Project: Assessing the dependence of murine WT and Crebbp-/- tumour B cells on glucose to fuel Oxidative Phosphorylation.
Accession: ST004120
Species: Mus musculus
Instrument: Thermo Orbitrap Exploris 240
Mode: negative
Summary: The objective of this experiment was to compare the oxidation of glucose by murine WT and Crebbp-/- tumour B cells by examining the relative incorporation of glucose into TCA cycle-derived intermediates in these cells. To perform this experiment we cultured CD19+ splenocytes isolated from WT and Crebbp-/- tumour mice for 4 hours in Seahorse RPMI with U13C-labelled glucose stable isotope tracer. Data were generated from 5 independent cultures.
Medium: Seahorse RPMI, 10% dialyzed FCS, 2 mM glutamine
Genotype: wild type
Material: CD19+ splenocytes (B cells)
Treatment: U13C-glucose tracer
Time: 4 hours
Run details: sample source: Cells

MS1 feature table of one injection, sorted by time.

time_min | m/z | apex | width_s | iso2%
7.10 | 195.997 | 3.2e4 | 34 | -
7.11 | 118.051 | 7.2e5 | 4 | -
7.11 | 115.007 | 3.8e4 | 61 | -
7.11 | 127.051 | 3.3e4 | 43 | -
7.13 | 241.144 | 4.9e4 | 28 | -
7.13 | 297.153 | 3.7e4 | 41 | -
7.14 | 165.019 | 5.3e5 | 26 | -
7.14 | 254.015 | 1.4e5 | 31 | -
7.14 | 195.051 | 1.1e5 | 16 | -
7.14 | 328.925 | 4.3e4 | 37 | -
7.14 | 201.040 | 4.0e4 | 123 | -
7.14 | 308.099 | 3.7e4 | 8 | -
7.14 | 354.178 | 3.2e4 | 10 | -
7.16 | 116.929 | 3.0e5 | 5 | -
7.16 | 106.041 | 1.2e5 | 7 | -
7.16 | 126.905 | 9.7e4 | 145 | -
7.16 | 329.139 | 5.9e4 | 10 | -
7.16 | 83.025 | 5.0e4 | 15 | -
7.16 | 292.067 | 4.6e4 | 8 | -
7.16 | 444.199 | 3.2e4 | 27 | -
7.17 | 220.050 | 1.1e5 | 14 | -
7.17 | 166.059 | 4.9e4 | 37 | -
7.17 | 130.023 | 4.3e4 | 134 | -
7.17 | 267.000 | 3.3e4 | 13 | -
7.19 | 292.016 | 3.0e5 | 9 | -
7.19 | 303.131 | 8.5e4 | 9 | -
7.19 | 310.078 | 6.9e4 | 10 | -
7.19 | 239.115 | 5.9e4 | 9 | -
7.19 | 307.095 | 5.3e4 | 9 | -
7.19 | 201.071 | 4.1e4 | 17 | -
7.19 | 240.143 | 3.8e4 | 104 | -
7.19 | 87.027 | 3.5e4 | 41 | -
7.19 | 369.993 | 3.5e4 | 8 | -
7.21 | 355.182 | 5.3e5 | 13 | -
7.21 | 629.234 | 9.4e4 | 12 | -
7.21 | 191.035 | 6.9e4 | 62 | -
7.21 | 136.052 | 5.2e4 | 17 | -
7.21 | 366.030 | 4.5e4 | 15 | -
7.21 | 184.073 | 3.5e4 | 13 | -
7.21 | 265.002 | 3.5e4 | 19 | -
7.22 | 185.076 | 5.3e5 | 14 | -
7.22 | 147.030 | 4.1e5 | 35 | -
7.22 | 167.066 | 1.7e5 | 36 | -
7.22 | 165.058 | 1.0e5 | 13 | -
7.22 | 423.208 | 1.0e5 | 17 | -
7.22 | 154.062 | 3.7e4 | 14 | -
7.22 | 323.020 | 3.4e4 | 12 | -
7.24 | 92.035 | 5.5e5 | 20 | -
7.24 | 124.007 | 5.4e5 | 3 | -
7.24 | 396.164 | 3.5e5 | 13 | -
7.24 | 371.160 | 2.7e5 | 13 | -
7.24 | 367.027 | 2.3e5 | 17 | -
7.24 | 289.050 | 1.6e5 | 15 | -
7.24 | 250.064 | 1.5e5 | 13 | -
7.24 | 607.252 | 1.4e5 | 14 | -
7.24 | 123.048 | 1.2e5 | 17 | -
7.24 | 145.030 | 6.3e4 | 13 | -
7.24 | 334.136 | 5.4e4 | 13 | -
7.24 | 445.005 | 4.6e4 | 16 | -
7.24 | 263.067 | 4.5e4 | 11 | -
7.24 | 288.054 | 4.3e4 | 13 | -
7.24 | 359.093 | 4.3e4 | 13 | -
7.24 | 274.177 | 4.1e4 | 6 | -
7.24 | 500.138 | 4.0e4 | 10 | -
7.24 | 283.053 | 4.0e4 | 13 | -
7.24 | 370.156 | 3.7e4 | 7 | -
7.24 | 166.041 | 3.2e4 | 165 | -
7.25 | 118.041 | 2.5e5 | 17 | -
7.25 | 303.122 | 6.7e4 | 14 | -
7.25 | 305.010 | 6.3e4 | 12 | -
7.25 | 475.133 | 4.5e4 | 13 | -
7.25 | 424.192 | 4.1e4 | 20 | -
7.25 | 168.059 | 3.9e4 | 45 | -
7.27 | 129.019 | 6.0e5 | 145 | -
7.27 | 194.906 | 4.5e5 | 24 | -
7.27 | 74.024 | 3.3e5 | 17 | -
7.27 | 105.038 | 2.3e5 | 20 | -
7.27 | 149.055 | 8.9e4 | 17 | -
7.27 | 195.906 | 7.4e4 | 6 | -
7.27 | 222.047 | 4.5e4 | 14 | -
7.27 | 166.060 | 4.2e4 | 23 | -
7.27 | 158.034 | 3.8e4 | 10 | -
7.28 | 248.072 | 2.1e5 | 20 | -
7.28 | 172.993 | 5.2e4 | 42 | -
7.28 | 580.258 | 3.4e4 | 30 | -
7.30 | 546.183 | 1.6e5 | 6 | -
7.30 | 140.072 | 1.5e5 | 61 | -
7.30 | 187.061 | 1.4e5 | 113 | -
7.30 | 543.161 | 7.2e4 | 5 | -
7.30 | 353.043 | 4.7e4 | 4 | -
7.30 | 315.047 | 3.3e4 | 4 | -
7.31 | 313.051 | 3.4e5 | 7 | -
7.31 | 375.950 | 2.8e5 | 7 | 12
7.31 | 671.198 | 1.4e5 | 6 | -
7.31 | 572.080 | 1.2e5 | 9 | -
7.31 | 208.017 | 1.1e5 | 7 | -
7.31 | 299.969 | 9.4e4 | 7 | -
7.31 | 298.972 | 9.1e4 | 9 | -
7.31 | 693.180 | 7.7e4 | 5 | -
7.31 | 221.021 | 6.4e4 | 5 | -
7.31 | 287.008 | 3.7e4 | 146 | -
7.31 | 215.129 | 3.5e4 | 92 | -
7.33 | 482.092 | 2.8e5 | 6 | 13
7.33 | 577.097 | 1.0e5 | 7 | -
7.33 | 388.068 | 9.2e4 | 8 | -
7.33 | 796.213 | 8.6e4 | 6 | -
7.33 | 629.089 | 7.9e4 | 4 | -
7.33 | 419.957 | 6.6e4 | 20 | -
7.33 | 818.195 | 5.3e4 | 4 | -
7.33 | 462.106 | 3.8e4 | 14 | -
7.35 | 460.110 | 1.9e5 | 17 | -
7.35 | 273.000 | 1.5e5 | 18 | -
7.35 | 732.122 | 1.4e5 | 15 | -
7.35 | 492.042 | 1.4e5 | 15 | -
7.35 | 165.058 | 1.1e5 | 7 | -
7.35 | 286.978 | 1.0e5 | 18 | -
7.35 | 479.924 | 7.5e4 | 5 | -
7.35 | 754.104 | 4.8e4 | 5 | -
7.35 | 403.555 | 3.7e4 | 7 | -
7.35 | 734.117 | 3.3e4 | 12 | -
7.36 | 585.125 | 5.1e5 | 14 | -
7.36 | 543.015 | 1.2e5 | 15 | -
7.36 | 309.088 | 9.0e4 | 19 | -
7.36 | 312.087 | 7.1e4 | 18 | -
7.36 | 536.997 | 6.1e4 | 12 | -
7.36 | 793.046 | 5.8e4 | 10 | -
7.36 | 341.979 | 4.4e4 | 11 | -
7.36 | 154.051 | 4.0e4 | 97 | -
7.36 | 808.118 | 3.3e4 | 8 | -
7.38 | 401.946 | 1.1e5 | 18 | -
7.38 | 857.137 | 9.6e4 | 13 | 27
7.38 | 712.135 | 7.1e4 | 12 | -
7.38 | 711.142 | 6.3e4 | 13 | -
7.38 | 298.024 | 5.7e4 | 15 | -
7.38 | 435.929 | 4.1e4 | 10 | -
7.38 | 400.950 | 3.9e4 | 14 | -
7.38 | 107.050 | 3.6e4 | 47 | -
7.38 | 413.068 | 3.5e4 | 11 | -
7.38 | 328.983 | 3.3e4 | 82 | -
7.39 | 316.034 | 3.3e5 | 14 | -
7.39 | 646.048 | 2.8e5 | 11 | 24
7.39 | 311.094 | 4.4e4 | 19 | -
7.39 | 189.140 | 3.6e4 | 119 | -
7.41 | 835.154 | 2.5e5 | 11 | -
7.41 | 374.037 | 1.2e5 | 9 | -
7.41 | 854.625 | 6.4e4 | 6 | -
7.41 | 874.597 | 5.6e4 | 5 | -
7.41 | 224.028 | 5.4e4 | 230 | -
7.41 | 787.029 | 4.3e4 | 6 | -
7.41 | 83.232 | 3.3e4 | 6 | -
7.42 | 874.096 | 5.9e5 | 6 | 33
7.42 | 79.957 | 3.3e5 | 14 | -
7.42 | 125.007 | 2.0e5 | 11 | -
7.42 | 896.078 | 1.2e5 | 8 | 26
7.42 | 811.588 | 1.0e5 | 6 | -
7.42 | 411.984 | 9.0e4 | 15 | -
7.42 | 250.021 | 7.9e4 | 6 | -
7.42 | 885.087 | 7.7e4 | 6 | -
7.42 | 792.118 | 7.6e4 | 6 | -
7.42 | 875.595 | 6.4e4 | 4 | -
7.42 | 822.579 | 4.9e4 | 6 | -
7.44 | 130.051 | 3.7e5 | 9 | -
7.44 | 116.929 | 1.9e5 | 4 | -
7.44 | 125.004 | 1.1e5 | 12 | -
7.44 | 329.124 | 9.9e4 | 93 | -
7.44 | 272.883 | 8.4e4 | 5 | -
7.44 | 285.002 | 4.1e4 | 10 | -
7.45 | 521.033 | 5.1e5 | 13 | 18
7.45 | 73.030 | 5.1e5 | 17 | -
7.45 | 771.063 | 2.5e5 | 10 | 29
7.45 | 300.039 | 1.6e5 | 9 | -
7.45 | 587.119 | 8.8e4 | 14 | -
7.45 | 837.150 | 7.7e4 | 10 | -
7.45 | 116.072 | 5.2e4 | 177 | -
7.45 | 127.076 | 4.9e4 | 150 | -
7.45 | 286.010 | 4.7e4 | 30 | -
7.45 | 537.008 | 3.4e4 | 8 | -
7.47 | 157.123 | 4.1e5 | 242 | -
7.47 | 710.139 | 3.1e5 | 12 | -
7.47 | 165.058 | 1.1e5 | 7 | -
7.47 | 304.980 | 6.1e4 | 17 | -
7.47 | 642.092 | 5.1e4 | 149 | -
7.47 | 134.865 | 4.1e4 | 20 | -
7.47 | 461.113 | 3.3e4 | 15 | -
7.48 | 379.145 | 2.3e5 | 23 | -
7.48 | 174.017 | 1.8e5 | 17 | -
7.48 | 414.065 | 1.0e5 | 16 | -
7.48 | 381.110 | 6.0e4 | 10 | -
7.48 | 396.006 | 4.6e4 | 13 | -
7.50 | 171.006 | 9.3e4 | 9 | -
7.50 | 396.018 | 8.8e4 | 15 | -
7.50 | 668.031 | 7.4e4 | 12 | -
7.50 | 506.218 | 6.5e4 | 22 | -
7.50 | 754.104 | 4.2e4 | 6 | -
7.50 | 504.160 | 4.2e4 | 7 | -
7.50 | 733.124 | 3.3e4 | 11 | -
7.51 | 607.107 | 2.0e5 | 10 | 15
7.51 | 418.001 | 1.6e5 | 9 | -
7.51 | 318.096 | 1.4e5 | 9 | -
7.51 | 671.198 | 1.1e5 | 8 | -
